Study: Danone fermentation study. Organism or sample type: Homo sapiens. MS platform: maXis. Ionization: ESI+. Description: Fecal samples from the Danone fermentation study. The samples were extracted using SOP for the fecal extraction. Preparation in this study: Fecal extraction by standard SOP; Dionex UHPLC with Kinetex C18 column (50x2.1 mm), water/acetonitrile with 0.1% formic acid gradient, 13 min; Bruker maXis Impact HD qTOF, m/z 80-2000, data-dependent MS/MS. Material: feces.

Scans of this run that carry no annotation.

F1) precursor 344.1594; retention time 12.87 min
163.075 100
105.035 29
164.078 14
165.082 4
162.087 3

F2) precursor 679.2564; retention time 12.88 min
365.137 100
337.104 52
366.140 24
338.111 8
540.403 5
105.033 4
540.019 4
606.566 4
367.146 3
512.799 3
83.001 3
574.005 3
365.028 3
388.871 3

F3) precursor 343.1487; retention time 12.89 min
163.075 100
105.034 21
164.079 10
283.023 3

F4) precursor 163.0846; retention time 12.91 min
105.034 100
106.039 18
117.050 15
139.982 12
131.978 9
148.053 9
149.974 8
136.955 7

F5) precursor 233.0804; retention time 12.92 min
233.077 100
209.065 12
105.030 5
197.007 5
172.965 3
178.908 3
220.945 3
159.001 2
167.951 2
77.035 2
191.144 2
177.090 2
209.963 2
211.938 2

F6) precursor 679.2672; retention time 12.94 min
365.138 100
337.103 86
366.137 29
338.104 17
569.224 5
491.709 5
573.001 4
613.513 4
623.962 4
570.940 4
467.010 3
468.033 3
325.714 3
598.636 3

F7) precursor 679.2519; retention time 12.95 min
365.135 100
337.105 42
366.136 21
338.101 10
367.141 6
337.061 6
595.978 4
553.815 4
278.022 4
328.983 3
254.045 3
106.036 3
511.945 3
640.526 3

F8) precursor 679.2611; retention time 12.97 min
365.135 100
337.103 61
366.140 16
338.109 9
187.822 4
367.142 4

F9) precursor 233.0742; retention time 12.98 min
105.034 100
209.069 61
188.926 33
208.952 32
197.016 30
215.021 30
210.098 29
210.954 27
168.925 24
161.062 23
177.943 22
85.035 20
186.928 19
119.945 16

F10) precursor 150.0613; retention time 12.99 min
150.063 100
105.033 83
106.036 24
132.004 13
125.949 11
95.052 11
100.024 10
110.006 7
